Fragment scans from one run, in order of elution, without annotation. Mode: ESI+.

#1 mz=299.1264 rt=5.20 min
57.071,8
128.071,3
130.939,51
153.013,9
187.001,100
188.004,7
188.997,13

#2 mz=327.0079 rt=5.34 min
98.985,100
174.992,28
176.989,6
228.978,10
246.989,5

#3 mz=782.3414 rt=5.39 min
83.990,6
164.801,7
173.092,100
174.096,31
175.098,12
220.129,6
278.123,7
287.133,8
302.135,56
303.138,40
304.138,26
305.147,40
306.149,27
307.151,9
331.150,10
332.152,13
350.162,8
373.169,11
374.173,8
375.178,8
418.180,7
434.187,8
435.195,9
436.192,28
439.372,7

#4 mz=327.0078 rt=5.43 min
98.985,100
174.992,24
176.989,7
228.978,10

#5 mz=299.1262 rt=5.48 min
57.071,8
130.939,49
132.934,6
153.013,10
187.001,100
188.003,4
188.996,11

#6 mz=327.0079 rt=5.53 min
98.985,100
174.992,27
176.989,8
228.979,11
246.989,4

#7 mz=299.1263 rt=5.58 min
57.071,7
130.939,54
132.934,6
153.014,10
187.001,100
188.004,6
188.997,11

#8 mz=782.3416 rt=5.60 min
54.906,5
173.092,100
174.096,13
302.134,68
303.138,38
305.146,58
306.146,44
331.150,14
332.151,12
349.159,9
350.164,23
373.171,9
413.185,7
434.187,15
435.192,14
663.582,8

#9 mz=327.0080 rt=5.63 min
98.985,100
174.992,26
176.989,7
228.978,11
246.989,4

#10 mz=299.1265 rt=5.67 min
57.071,8
130.939,47
132.934,3
153.013,10
187.001,100
188.004,5
188.996,10

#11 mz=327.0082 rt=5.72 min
98.985,100
174.992,31
176.989,7
228.979,12
246.989,4

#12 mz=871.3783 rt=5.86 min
173.093,15
191.103,75
192.106,4
232.118,4
260.113,7
278.125,6
302.135,6
303.155,14
320.111,4
320.145,100
321.148,18
331.150,17
349.161,23
357.854,5
391.183,34
650.290,28
651.289,7
668.300,47
669.300,24

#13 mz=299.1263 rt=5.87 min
57.071,8
130.939,55
132.934,5
153.013,10
187.001,100
188.004,8
188.996,12
243.063,4

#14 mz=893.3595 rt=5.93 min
94.068,2
108.931,2
126.974,2
207.143,2
275.980,2
592.231,8
675.267,4
690.274,7
703.267,8
704.269,3
721.274,9
722.282,3
869.483,2
876.342,3
890.815,2
893.360,100

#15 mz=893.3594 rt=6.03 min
268.716,1
406.454,1
546.233,2
550.171,1
592.230,9
593.242,1
675.270,6
690.279,7
691.283,2
703.258,7
704.268,4
721.278,8
722.282,2
876.349,2
893.361,100

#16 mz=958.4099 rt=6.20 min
128.070,5
138.055,6
173.092,99
174.096,12
188.092,7
204.087,6
239.102,11
260.116,13
278.135,100
279.138,12
302.134,94
303.154,19
331.151,27
349.160,33
373.172,23
389.165,5
407.178,64
408.179,15
460.195,5
478.212,20
521.196,5
614.265,4
632.277,11
737.326,24
738.317,17
755.331,54
756.337,27
757.336,4

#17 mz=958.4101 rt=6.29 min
84.109,5
173.092,80
239.103,24
260.118,8
278.135,88
302.135,100
303.139,8
331.149,11
349.160,31
350.164,7
373.172,27
407.179,87
408.180,12
478.212,14
521.198,10
522.195,9
540.125,8
601.497,6
632.285,7
737.311,28
755.328,53
756.332,11

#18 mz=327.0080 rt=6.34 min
98.985,100
174.992,30
176.989,7
228.978,10
246.989,3

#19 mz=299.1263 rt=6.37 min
57.071,7
130.939,45
153.013,7
187.001,100
188.004,6
188.997,11
243.064,5

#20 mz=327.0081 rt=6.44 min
98.985,100
174.992,27
176.989,6
228.978,11

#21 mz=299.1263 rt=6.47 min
57.071,7
130.939,50
153.013,9
187.001,100
188.003,7
188.997,13
243.064,7

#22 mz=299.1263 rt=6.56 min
57.071,6
130.939,47
132.935,5
153.014,9
187.001,100
188.004,7
188.997,15
243.063,3

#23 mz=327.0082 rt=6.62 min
98.985,100
174.992,31
176.989,6
228.978,10

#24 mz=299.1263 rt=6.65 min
57.071,8
130.939,50
132.934,6
153.013,10
187.001,100
188.004,7
188.997,12
243.064,5

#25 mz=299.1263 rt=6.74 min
57.071,10
130.939,42
132.935,3
153.013,8
187.001,100
188.004,6
188.997,14

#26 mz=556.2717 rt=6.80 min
108.091,6
138.055,9
186.076,10
188.092,33
204.086,16
232.118,8
260.112,43
317.170,68
335.181,100
336.186,26
353.192,29

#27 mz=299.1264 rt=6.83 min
57.071,7
130.939,56
132.935,8
153.014,10
187.001,100
188.004,10
188.997,12
252.920,3

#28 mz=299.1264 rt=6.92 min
57.071,8
130.939,52
132.934,5
153.013,10
187.001,100
188.004,8
188.997,12
243.063,4

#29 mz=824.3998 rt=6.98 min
175.119,14
186.157,2
347.205,9
368.757,2
476.248,4
676.534,2
790.621,2
806.394,3
807.385,3
824.399,100

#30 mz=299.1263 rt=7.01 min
57.071,6
130.939,58
132.934,5
153.013,6
187.001,100
188.004,8
188.996,14
243.065,6

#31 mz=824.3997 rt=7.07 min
70.066,1
112.088,1
158.093,1
173.092,3
175.119,17
176.122,1
188.092,1
285.157,1
302.134,2
303.154,1
330.177,2
331.151,1
347.203,8
348.209,2
349.162,1
413.216,2
430.242,1
459.221,2
476.247,5
477.251,2
547.282,1
548.288,1
779.378,1
780.386,1
806.391,4
807.382,4
808.381,1
824.399,100

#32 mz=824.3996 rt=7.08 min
165.146,17
175.119,100
180.848,17
309.683,19
444.018,20

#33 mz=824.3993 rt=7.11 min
79.081,4
126.934,4
173.092,18
175.119,100
176.123,29
285.157,6
302.136,6
347.204,40
348.206,33
350.168,5
459.225,6
465.501,5
476.247,9
477.252,25
548.286,8
568.922,5
780.393,6
807.391,36
808.388,8

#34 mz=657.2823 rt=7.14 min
111.044,5
128.071,3
143.033,4
148.061,15
152.071,4
162.076,4
170.081,7
188.092,20
206.103,7
219.097,37
232.118,13
260.113,20
275.717,4
278.123,25
303.155,51
304.159,16
331.151,39
332.153,6
334.095,5
349.160,100
350.163,18
454.203,18
455.208,7
478.204,43
479.207,13
496.212,19

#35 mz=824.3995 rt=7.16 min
173.092,3
175.119,17
176.123,1
232.118,1
239.103,1
268.130,1
278.125,1
285.157,1
302.134,3
303.155,1
330.177,2
331.153,1
347.203,9
348.207,2
349.161,1
413.215,2
430.241,1
458.238,1
459.220,2
476.246,5
477.251,2
547.282,3
548.291,1
779.377,1
806.391,5
807.387,4
808.380,2
824.399,100

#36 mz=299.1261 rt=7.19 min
57.071,6
130.939,48
132.934,6
153.013,9
187.001,100
188.004,8
188.997,15
243.065,3

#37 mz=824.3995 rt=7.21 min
173.093,14
174.096,3
175.119,100
176.123,16
285.156,5
286.161,4
302.136,9
303.138,3
330.180,6
347.205,39
348.206,28
349.162,3
459.226,4
476.249,14
477.250,18
478.252,5
547.287,5
548.288,13
711.123,3
780.383,6
807.394,32
808.381,26
809.394,6

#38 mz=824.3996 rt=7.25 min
173.092,3
175.119,17
176.122,2
278.124,1
285.156,2
302.136,3
303.156,1
330.179,2
331.151,1
347.204,8
348.205,3
349.164,1
413.217,1
430.242,1
458.241,1
459.219,2
476.246,5
477.250,1
547.288,2
548.288,1
779.377,1
806.391,4
807.382,4
808.384,1
824.400,100

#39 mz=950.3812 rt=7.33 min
218.053,1
238.934,1
389.154,1
441.468,1
546.227,1
592.232,10
675.272,7
703.263,10
704.272,5
747.299,9
748.307,5
901.255,1
950.382,100

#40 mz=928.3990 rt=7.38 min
173.092,82
174.096,7
188.092,8
232.118,10
239.103,11
248.124,100
249.127,14
260.113,16
278.123,12
302.135,91
303.136,8
303.155,18
314.135,8
331.150,28
332.152,8
349.160,36
350.163,8
373.172,27
377.166,84
378.170,17
448.204,22
449.208,8
632.278,10
633.281,6
707.310,27
708.312,12
725.320,53
726.322,25

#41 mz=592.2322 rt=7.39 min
138.055,25
204.087,23
235.931,6
318.114,11
319.122,7
389.153,12
390.158,35
521.195,13
522.200,100
522.782,7
523.202,31
524.201,8
541.799,6

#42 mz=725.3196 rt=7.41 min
173.092,100
174.096,38
175.097,21
185.092,12
188.091,16
239.103,14
248.124,90
249.127,54
250.129,37
260.113,12
278.123,16
302.134,51
303.138,27
304.140,29
305.163,17
331.151,15
332.154,19
333.155,13
349.160,22
350.163,22
351.165,23
373.170,17
374.176,13
375.176,17
377.166,31
378.169,31
379.172,33
709.312,12

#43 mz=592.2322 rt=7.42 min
204.087,1
318.115,2
389.153,7
390.156,1
521.195,15
522.198,5
523.200,1
592.233,100

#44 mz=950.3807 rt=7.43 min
96.038,1
230.188,1
265.060,1
349.314,1
362.049,1
546.232,3
547.232,1
574.227,1
592.230,7
593.237,3
618.811,1
675.274,5
703.265,10
704.160,1
704.261,6
721.274,1
724.349,1
747.303,11
748.309,7
782.458,1
875.354,1
933.354,2
934.365,1
950.381,100

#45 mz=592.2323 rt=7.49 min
103.103,8
124.914,7
138.055,9
168.067,7
204.087,11
319.121,9
389.154,11
390.155,37
485.589,6
521.197,12
522.198,100
523.200,34

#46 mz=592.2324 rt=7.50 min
138.056,1
318.116,3
389.153,5
390.159,1
394.116,1
521.196,16
522.199,5
523.199,1
592.232,100

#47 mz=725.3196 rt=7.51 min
128.072,6
173.092,100
174.096,38
175.097,8
239.103,8
248.124,91
249.128,40
250.128,23
260.113,9
280.129,9
302.134,45
303.139,33
305.161,12
331.150,21
332.153,11
333.155,9
349.162,13
350.163,13
351.166,7
373.171,8
374.175,8
377.169,22
378.170,23
379.171,36
448.203,7
476.522,6
590.595,6
709.319,7

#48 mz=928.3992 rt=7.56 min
128.071,5
173.092,74
188.092,5
239.103,5
248.124,100
249.127,19
260.113,15
278.121,6
302.135,96
303.134,5
303.157,17
331.151,23
349.161,30
350.163,5
359.154,6
373.173,27
377.167,66
378.170,19
448.202,28
460.190,5
632.275,9
633.270,5
707.305,17
708.312,9
725.317,49
726.327,30
727.319,6
824.384,5

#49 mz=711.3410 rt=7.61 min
128.071,5
170.082,5
171.113,4
173.092,100
174.096,6
188.091,5
216.134,18
232.118,6
234.145,70
235.147,5
239.102,14
260.113,11
278.124,13
300.156,5
302.134,76
303.154,22
304.159,3
331.150,23
332.150,4
345.177,4
349.160,30
363.188,23
373.169,21
434.225,4
559.198,4
693.323,4
694.329,4
711.335,7

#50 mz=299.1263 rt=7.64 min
57.071,8
130.939,47
153.014,8
187.001,100
188.004,6
188.996,10
243.065,5

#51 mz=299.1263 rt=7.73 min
57.071,4
130.939,48
132.935,6
153.013,9
187.001,100
188.004,8
188.997,11

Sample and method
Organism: Clostridium difficile
MS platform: UHPLC dionex 3000- qExactive Focus
Preparation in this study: Peptidoglycan extracted from exponential cultures, digested with mutanolysin, reduced with sodium borohydride, analysed by UHPLC Dionex 3000 with Q Exactive Focus in 0.1% formic acid.
Medium: sporulation medium
Strain: 630Δerm
Time: 6 h exponential growth
Material: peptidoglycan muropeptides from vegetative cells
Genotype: csfV ΔpgdA ΔpgdB triple mutant
Project: 2020 LCMS CdifficilePGs deacetylation
Keywords: N-deacetylase, Lysozyme, peptidoglycan
Accession: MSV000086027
